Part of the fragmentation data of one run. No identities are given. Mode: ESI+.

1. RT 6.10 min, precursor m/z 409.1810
184.0781|100 / 243.2043|65 / 289.1074|59 / 185.0060|39 / 288.0385|39 / 174.0382|36 / 149.1360|36 / 269.1834|35 / 227.0415|34 / 307.0513|33 / 129.0561|32 / 231.1136|32 / 389.6959|31 / 367.1893|29

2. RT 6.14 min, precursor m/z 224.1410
165.0549|100 / 93.0700|33 / 101.9503|29 / 121.0651|26 / 166.0597|14 / 100.1144|9 / 79.0550|8 / 99.9698|5

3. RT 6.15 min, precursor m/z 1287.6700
555.3997|100 / 453.3351|60 / 435.3226|45 / 553.3950|40 / 537.3976|38 / 419.3336|30 / 309.0811|24 / 321.0798|21 / 556.3975|20 / 637.4433|20 / 279.1107|20 / 535.3830|19 / 163.0622|19 / 243.0849|19

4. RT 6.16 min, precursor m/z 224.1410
165.0553|100 / 121.0648|43 / 93.0706|42 / 101.9504|24 / 166.0588|13 / 79.0558|12 / 100.1124|6 / 91.0554|6 / 142.9737|5 / 182.9623|5 / 94.0724|4

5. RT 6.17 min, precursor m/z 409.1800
147.1185|100 / 109.1036|100 / 95.0864|63 / 322.0431|61 / 184.0751|53 / 220.1341|53 / 217.1536|49 / 115.0854|47 / 277.1926|46 / 169.1039|45 / 369.1816|45 / 288.0336|44 / 295.0829|42 / 163.1786|39

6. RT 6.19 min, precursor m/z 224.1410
165.0552|100 / 93.0706|33 / 121.0659|27 / 101.9505|18 / 79.0550|11 / 166.0603|6 / 100.1120|5 / 60.0799|5

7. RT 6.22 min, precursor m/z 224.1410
165.0553|100 / 93.0706|32 / 121.0664|25 / 101.9508|19 / 166.0588|6 / 79.0553|5

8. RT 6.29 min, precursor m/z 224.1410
165.0551|100 / 121.0659|29 / 101.9508|24 / 93.0704|21 / 166.0591|9 / 79.0553|7 / 119.0499|6 / 99.9691|4 / 91.0554|4

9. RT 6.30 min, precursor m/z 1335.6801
435.3255|100 / 453.3345|98 / 601.3899|88 / 583.3790|55 / 417.3169|51 / 619.3964|38 / 454.3409|33 / 602.3959|32 / 436.3287|27 / 471.3502|24 / 339.0923|23 / 405.3180|21 / 584.3795|20 / 535.3804|19

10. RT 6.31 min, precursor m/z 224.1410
165.0557|100 / 121.0649|36 / 101.9509|30 / 93.0693|24 / 79.0548|11 / 166.0585|10 / 94.0731|5

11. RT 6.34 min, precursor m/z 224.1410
165.0546|100 / 93.0704|35 / 121.0659|30 / 101.9507|20 / 166.0594|9 / 79.0541|6 / 119.0493|5 / 58.0653|5 / 91.0559|4 / 100.1131|4

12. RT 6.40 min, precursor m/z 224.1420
165.0553|100 / 121.0646|36 / 93.0701|27 / 101.9498|20 / 79.0540|10 / 166.0594|9 / 100.1133|9

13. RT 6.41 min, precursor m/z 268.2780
119.0507|100 / 120.0539|36 / 113.0610|24 / 137.0624|19 / 211.2007|10 / 249.1122|8 / 253.1936|8 / 119.1064|8 / 137.1365|7 / 211.1465|7 / 229.1057|6 / 92.0560|6 / 251.2154|6 / 93.0683|6

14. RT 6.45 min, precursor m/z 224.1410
165.0553|100 / 93.0701|33 / 121.0664|29 / 101.9512|28 / 166.0603|9 / 91.0550|6 / 79.0549|6 / 142.9758|5 / 100.1135|5 / 60.0810|4

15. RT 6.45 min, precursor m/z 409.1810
227.0574|100 / 276.1976|71 / 327.1065|68 / 161.1300|65 / 361.1272|62 / 133.1057|61 / 202.1341|61 / 375.2724|60 / 288.0370|57 / 285.1755|54 / 329.1395|54 / 201.1369|54 / 127.0393|53 / 367.2771|52

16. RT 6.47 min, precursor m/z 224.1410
165.0553|100 / 93.0712|34 / 121.0650|22 / 101.9514|21 / 79.0547|9 / 119.0496|7 / 166.0593|7 / 100.1118|4

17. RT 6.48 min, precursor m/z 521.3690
245.1388|100 / 259.2064|80 / 333.2437|58 / 171.1017|54 / 503.3328|43 / 227.1286|40 / 241.1953|38 / 260.2083|22 / 504.3320|20 / 125.0970|20 / 334.2506|19 / 161.1319|17 / 147.1197|12 / 97.1040|11

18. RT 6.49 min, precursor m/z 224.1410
165.0557|100 / 93.0703|32 / 121.0650|32 / 101.9505|24 / 166.0600|13 / 79.0546|9 / 100.1127|4

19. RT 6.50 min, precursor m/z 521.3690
245.1389|100 / 259.2054|98 / 333.2433|63 / 171.1024|44 / 503.3386|35 / 241.1950|33 / 227.1280|31 / 125.0981|22 / 260.2083|19 / 161.1330|19 / 334.2462|17 / 246.1429|13 / 504.3406|12 / 315.2295|11

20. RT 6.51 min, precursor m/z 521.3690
259.2060|100 / 245.1369|83 / 171.1012|55 / 333.2428|54 / 227.1265|39 / 503.3345|35 / 241.1965|30 / 260.2079|21 / 161.1321|18 / 125.0966|15 / 231.2135|13 / 175.1459|11 / 246.1405|11 / 147.1150|11

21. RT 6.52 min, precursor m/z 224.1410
165.0553|100 / 93.0703|34 / 121.0650|29 / 101.9507|16 / 166.0595|7 / 79.0539|7 / 119.0494|4

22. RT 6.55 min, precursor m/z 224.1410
165.0548|100 / 93.0702|27 / 121.0666|27 / 101.9501|23 / 79.0542|11 / 166.0579|9 / 100.1133|6

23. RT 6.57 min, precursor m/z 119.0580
91.0540|100 / 77.0388|41 / 77.0305|23 / 58.0674|19 / 92.0565|15 / 82.0536|10 / 74.0582|8 / 93.0750|8 / 59.0758|6 / 105.0704|6 / 93.0343|6 / 102.0899|6 / 110.8880|6 / 79.0196|5

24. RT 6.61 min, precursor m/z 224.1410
165.0550|100 / 93.0713|41 / 121.0639|32 / 101.9500|22 / 79.0540|11 / 166.0620|11 / 99.9686|5 / 122.0674|5 / 94.0737|4

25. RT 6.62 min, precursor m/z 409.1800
155.0899|100 / 331.1754|63 / 184.0730|59 / 310.2213|58 / 329.1425|53 / 127.0417|50 / 189.1594|47 / 205.1673|46 / 192.1849|42 / 273.1167|40 / 393.2811|40 / 129.0585|39 / 310.1688|39 / 305.0747|38

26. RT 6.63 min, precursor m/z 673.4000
283.1517|100 / 359.2040|36 / 207.0998|30 / 284.1548|16 / 360.2078|7

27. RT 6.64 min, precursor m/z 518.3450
184.0733|100 / 104.1077|67 / 500.3112|30 / 501.3212|9 / 185.0763|7 / 335.2580|6 / 105.1122|6 / 171.1049|5

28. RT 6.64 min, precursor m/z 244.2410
62.0600|100 / 227.2001|100 / 226.2163|40 / 228.2066|25 / 85.1019|25 / 183.1758|23 / 95.0871|18 / 124.0873|17 / 109.1032|16 / 81.0685|8 / 57.0701|6 / 71.0872|5 / 229.2044|5

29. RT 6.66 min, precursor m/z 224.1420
165.0557|100 / 121.0647|43 / 93.0706|28 / 101.9504|28 / 166.0592|15 / 79.0555|9 / 100.1116|9 / 122.0702|4

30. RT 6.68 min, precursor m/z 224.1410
165.0555|100 / 93.0698|36 / 121.0654|32 / 101.9506|24 / 166.0594|10 / 100.1145|8 / 122.0701|5 / 119.0488|5 / 58.0650|5 / 142.9798|4 / 79.0542|4

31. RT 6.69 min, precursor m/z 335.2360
282.0531|100 / 249.1435|94 / 238.0215|77 / 263.1634|62 / 273.1674|61 / 302.2744|58 / 83.0884|51 / 234.1665|49 / 85.1028|47 / 93.0300|47 / 149.1033|46 / 289.1770|46 / 152.0741|45 / 137.0560|45

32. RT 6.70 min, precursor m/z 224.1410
165.0557|100 / 93.0702|32 / 121.0650|32 / 101.9504|28 / 100.1121|9 / 79.0558|7 / 166.0583|6 / 91.0526|5 / 119.0486|4

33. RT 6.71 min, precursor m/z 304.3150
212.2383|100 / 91.0539|53 / 139.0436|6 / 213.2413|5

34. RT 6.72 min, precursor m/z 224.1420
165.0550|100 / 121.0654|28 / 93.0704|22 / 101.9495|22 / 79.0545|8 / 166.0592|7 / 122.0675|5 / 119.0497|5

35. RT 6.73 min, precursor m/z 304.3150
212.2362|100 / 91.0547|30 / 139.0402|12 / 213.2394|7 / 119.0871|6 / 213.2491|4

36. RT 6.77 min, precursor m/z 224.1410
165.0557|100 / 121.0648|32 / 93.0704|30 / 101.9512|22 / 79.0557|8 / 142.9784|6 / 166.0570|6 / 100.1131|5 / 91.0555|4 / 94.0706|4

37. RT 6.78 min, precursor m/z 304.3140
212.2382|100 / 91.0548|62 / 139.0401|22 / 273.1946|16 / 213.2423|13 / 181.0492|12 / 58.0645|9 / 147.0804|8 / 200.1566|8 / 233.1585|6 / 175.1137|6 / 220.2221|6 / 265.0711|5

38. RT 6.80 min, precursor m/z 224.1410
165.0547|100 / 93.0708|34 / 121.0657|30 / 101.9505|18 / 166.0600|13 / 119.0481|5 / 94.0728|5 / 100.1109|5 / 79.0561|4

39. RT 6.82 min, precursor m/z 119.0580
91.0551|100 / 77.0392|11 / 92.0591|7 / 58.0667|4 / 109.0650|4

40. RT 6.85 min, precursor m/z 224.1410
165.0544|100 / 121.0663|28 / 93.0707|26 / 101.9502|22 / 166.0573|9 / 100.1118|6 / 79.0541|5 / 58.0651|5 / 182.9612|4

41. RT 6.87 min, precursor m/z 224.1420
165.0555|100 / 93.0706|34 / 121.0655|31 / 101.9507|29 / 166.0593|9 / 79.0542|7 / 122.0700|5 / 91.0532|4

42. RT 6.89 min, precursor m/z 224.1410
165.0549|100 / 93.0710|37 / 121.0667|32 / 101.9500|25 / 166.0590|9 / 79.0541|6 / 100.1117|4

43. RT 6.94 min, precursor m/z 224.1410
165.0552|100 / 121.0659|32 / 93.0697|26 / 101.9501|20 / 166.0582|7 / 207.0296|7 / 79.0544|6 / 99.9692|5 / 58.0642|5 / 100.1127|4 / 119.0485|4

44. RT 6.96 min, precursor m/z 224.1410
165.0548|100 / 93.0700|29 / 121.0654|25 / 101.9520|20 / 79.0574|9 / 166.0595|9 / 207.0311|7 / 119.0488|5

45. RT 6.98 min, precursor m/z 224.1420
165.0555|100 / 93.0704|32 / 121.0655|24 / 101.9499|21 / 166.0587|9 / 142.9775|7 / 79.0542|6

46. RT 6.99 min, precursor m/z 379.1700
119.0499|100 / 221.1165|29 / 85.0634|10 / 120.0531|8 / 222.1207|4

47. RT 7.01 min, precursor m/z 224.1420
165.0555|100 / 121.0658|34 / 101.9514|26 / 93.0700|26 / 79.0552|10 / 166.0581|7 / 100.1113|6 / 122.0661|5 / 119.0514|4

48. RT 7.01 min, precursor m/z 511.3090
351.1273|100 / 497.3604|88 / 184.0711|79 / 419.3427|64 / 347.1536|62 / 315.1726|59 / 495.3704|54 / 437.3560|51 / 455.3423|51 / 105.0353|50 / 356.1467|48 / 329.2139|44 / 390.1411|43 / 375.2993|42

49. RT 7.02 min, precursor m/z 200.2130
88.0769|100 / 102.0920|56 / 116.1071|23 / 74.0611|15 / 117.9606|14 / 130.1213|9 / 83.0864|8 / 71.0820|8 / 145.1033|7 / 86.0575|6 / 114.9555|6 / 121.0425|6 / 118.9589|5 / 100.0755|5

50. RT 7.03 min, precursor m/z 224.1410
165.0549|100 / 93.0711|37 / 121.0657|32 / 101.9495|18 / 166.0563|12 / 79.0565|10 / 100.1122|7 / 142.9765|5 / 99.9697|4

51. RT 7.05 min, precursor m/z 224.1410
165.0552|100 / 93.0696|36 / 121.0649|28 / 101.9506|27 / 144.1388|26 / 166.0595|17 / 79.0541|10 / 119.0478|7 / 182.9599|5 / 122.0687|5 / 58.0653|5 / 91.0555|5 / 94.0748|5 / 100.1113|5

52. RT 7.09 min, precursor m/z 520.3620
184.0743|100 / 104.1073|63 / 502.3284|25 / 503.3324|9 / 185.0789|8 / 105.1099|7 / 481.3271|6 / 258.1106|5

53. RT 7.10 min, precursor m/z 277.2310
135.1167|100 / 149.1340|47 / 121.1028|42 / 107.0884|42 / 93.0691|37 / 81.0693|28 / 109.1003|24 / 259.2046|23 / 95.0837|22 / 136.1210|22 / 79.0532|20 / 95.0921|18 / 163.1497|18 / 201.0441|18

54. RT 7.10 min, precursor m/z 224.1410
165.0555|100 / 93.0702|39 / 121.0656|29 / 101.9506|24 / 166.0589|9 / 79.0545|8

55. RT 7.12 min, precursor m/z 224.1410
165.0555|100 / 121.0651|40 / 93.0708|29 / 101.9497|18 / 79.0537|14 / 166.0573|11 / 119.0518|6 / 100.1129|5 / 60.0807|4

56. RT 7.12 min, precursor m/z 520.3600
184.0739|100 / 104.1068|51 / 502.3252|25 / 398.1145|11 / 481.3315|10 / 503.3327|10 / 482.3308|8 / 481.3135|6 / 281.0785|5 / 107.0881|4 / 343.1383|4

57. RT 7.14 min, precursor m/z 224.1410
165.0547|100 / 93.0706|39 / 121.0643|26 / 101.9506|17 / 58.0650|6 / 79.0560|6 / 166.0597|5 / 91.0559|4 / 60.0799|4

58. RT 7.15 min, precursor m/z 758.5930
184.0740|100 / 185.0774|11

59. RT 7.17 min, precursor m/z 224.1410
165.0551|100 / 93.0696|36 / 121.0651|33 / 101.9506|20 / 166.0580|8 / 79.0553|6 / 94.0723|5 / 142.9810|5

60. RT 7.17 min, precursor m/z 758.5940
184.0735|100 / 185.0773|5

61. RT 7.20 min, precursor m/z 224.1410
165.0549|100 / 121.0654|26 / 93.0701|23 / 101.9507|21 / 166.0594|9 / 79.0541|6 / 58.0660|5 / 60.0802|5

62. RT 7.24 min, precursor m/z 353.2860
315.1973|100 / 187.1106|96 / 261.2233|71 / 119.0510|18 / 243.2116|17 / 316.1980|14 / 173.1307|13 / 262.2286|12 / 188.1162|12 / 109.1019|11 / 199.1145|10 / 269.1887|9 / 95.0875|9 / 163.1456|9

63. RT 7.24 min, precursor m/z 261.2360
223.9762|100 / 243.2070|77 / 261.2351|70 / 149.1352|69 / 133.1050|67 / 81.0679|65 / 145.1006|60 / 128.0758|60 / 247.1235|53 / 91.0463|49 / 219.1763|42 / 203.1787|40 / 226.1553|39 / 141.0593|39

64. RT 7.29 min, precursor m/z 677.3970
659.4387|100 / 385.2298|95

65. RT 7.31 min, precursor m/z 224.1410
165.0551|100 / 121.0659|33 / 93.0707|31 / 101.9500|16 / 166.0592|8 / 79.0537|5 / 100.1137|4

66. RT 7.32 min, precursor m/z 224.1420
165.0552|100 / 93.0703|38 / 121.0654|26 / 101.9499|16 / 166.0566|8 / 171.1065|6 / 79.0560|4 / 99.9688|4

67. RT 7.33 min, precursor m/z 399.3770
296.2950|100 / 297.2979|24 / 283.2620|18

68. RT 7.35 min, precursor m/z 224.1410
165.0555|100 / 93.0708|41 / 121.0658|34 / 101.9509|21 / 79.0543|9 / 166.0585|8 / 119.0490|6 / 182.9623|6 / 122.0692|5 / 100.1124|5

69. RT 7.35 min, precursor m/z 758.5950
184.0741|100 / 185.0759|6

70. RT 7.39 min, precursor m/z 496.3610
184.0737|100 / 104.1074|59 / 478.3282|28 / 479.3322|9 / 185.0769|7

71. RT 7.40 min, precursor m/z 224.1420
165.0551|100 / 93.0706|32 / 121.0646|23 / 101.9513|22 / 166.0567|9 / 79.0552|7 / 100.1124|4 / 119.0503|4

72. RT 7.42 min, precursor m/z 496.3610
184.0740|100 / 104.1075|57 / 478.3296|22 / 479.3334|9 / 185.0780|7

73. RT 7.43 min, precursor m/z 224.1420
165.0552|100 / 121.0654|31 / 93.0708|27 / 101.9513|22 / 166.0580|13 / 99.9685|7 / 119.0499|5 / 141.9387|5 / 79.0541|5 / 94.0741|5

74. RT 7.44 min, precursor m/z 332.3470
240.2689|100 / 91.0541|45 / 241.2737|27

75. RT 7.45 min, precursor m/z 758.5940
184.0738|100 / 185.0765|7

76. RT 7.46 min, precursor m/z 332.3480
240.2693|100 / 91.0546|57 / 241.2704|18

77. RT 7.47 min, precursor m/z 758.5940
184.0741|100 / 185.0755|7

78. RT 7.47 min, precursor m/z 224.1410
165.0552|100 / 93.0705|36 / 121.0664|34 / 101.9505|17 / 166.0583|10 / 79.0557|10 / 119.0494|7 / 94.0739|6 / 58.0649|6 / 142.9758|5

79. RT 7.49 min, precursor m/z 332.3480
240.2701|100 / 91.0542|43 / 241.2729|19 / 291.1281|6

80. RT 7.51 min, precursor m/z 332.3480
240.2692|100 / 91.0544|40 / 241.2715|20 / 291.1367|6 / 92.0579|6 / 293.2005|5

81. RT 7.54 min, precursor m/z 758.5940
184.0743|100 / 185.0777|6

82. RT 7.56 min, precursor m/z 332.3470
240.2688|100 / 91.0549|42 / 241.2726|21 / 58.0661|6 / 92.0608|6 / 295.1664|4

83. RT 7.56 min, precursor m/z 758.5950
184.0735|100 / 185.0778|5

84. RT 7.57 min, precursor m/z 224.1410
165.0559|100 / 93.0700|41 / 101.9502|24 / 121.0661|24 / 166.0577|9 / 79.0545|9 / 100.1121|6 / 99.9670|6 / 119.0479|5 / 122.0679|5 / 182.9639|4

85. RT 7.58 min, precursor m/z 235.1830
179.1063|100 / 195.0862|15 / 57.0712|9 / 180.1098|7 / 219.1307|5 / 138.0683|4 / 179.0727|4

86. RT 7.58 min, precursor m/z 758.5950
184.0741|100 / 185.0779|4

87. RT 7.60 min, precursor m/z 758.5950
184.0737|100 / 185.0787|6

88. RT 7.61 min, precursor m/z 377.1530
219.1021|100 / 119.0522|27 / 89.0602|17 / 83.0493|16 / 219.1254|15 / 133.0873|14 / 100.1125|11 / 241.0790|10 / 333.0851|8 / 158.9922|8 / 220.1118|7 / 239.1821|7 / 85.1044|7 / 133.0672|7

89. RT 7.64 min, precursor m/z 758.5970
184.0738|100 / 185.0764|6

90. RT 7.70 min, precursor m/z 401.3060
283.2613|100 / 297.2929|20 / 284.2674|17 / 239.2337|17 / 321.2144|14 / 193.0058|11 / 373.0752|10 / 362.2167|8 / 359.1527|7 / 287.0848|7 / 319.1908|7 / 363.1592|7 / 311.3104|7 / 214.1172|7

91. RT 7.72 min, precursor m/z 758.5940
184.0741|100 / 185.0779|4

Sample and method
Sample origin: Camellia sinensis
Run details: material: green tea
Study: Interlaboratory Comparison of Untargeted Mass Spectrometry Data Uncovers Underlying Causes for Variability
